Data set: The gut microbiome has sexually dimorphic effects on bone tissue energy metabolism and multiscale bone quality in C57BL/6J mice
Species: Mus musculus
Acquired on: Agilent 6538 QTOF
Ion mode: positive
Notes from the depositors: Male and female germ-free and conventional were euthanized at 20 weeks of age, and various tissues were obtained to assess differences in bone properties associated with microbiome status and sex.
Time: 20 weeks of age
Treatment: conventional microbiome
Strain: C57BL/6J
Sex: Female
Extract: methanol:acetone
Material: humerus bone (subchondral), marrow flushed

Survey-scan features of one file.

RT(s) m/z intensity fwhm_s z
229 418.794 3.2e3 12 -
231 124.152 4.7e3 27 -
232 318.157 5.5e3 5 -
233 267.073 5.6e3 35 -
235 248.866 5.9e3 38 -
235 164.139 4.5e3 46 -
236 292.208 5.1e3 8 -
237 176.141 5.3e3 71 -
237 151.126 4.2e3 33 -
237 640.354 4.0e3 8 2
237 410.854 4.0e3 18 -
237 436.849 3.5e3 19 -
239 608.369 6.0e3 10 -
239 352.890 4.1e3 18 -
240 226.152 6.2e3 75 -
240 616.355 5.7e3 8 -
240 262.157 5.3e3 11 -
240 185.162 4.5e3 7 -
240 653.330 4.3e3 5 -
240 426.825 3.8e3 12 -
240 104.552 2.8e3 8 -
243 135.102 4.4e3 26 -
243 208.152 4.3e3 19 -
243 368.864 3.7e3 8 -
244 686.443 4.1e3 8 -
244 694.430 4.1e3 11 -
246 136.045 5.5e3 14 -
247 171.979 5.8e3 10 -
247 187.955 5.7e3 22 -
247 311.898 4.7e3 14 -
248 332.953 5.8e3 7 -
248 384.967 4.8e3 7 -
251 104.342 4.7e3 12 -
254 368.864 3.4e3 14 -
254 200.945 3.1e3 10 -
255 638.367 5.2e3 5 -
255 556.856 3.7e3 12 -
257 716.441 4.7e3 7 -
257 430.908 4.4e3 10 -
257 640.812 3.9e3 11 -
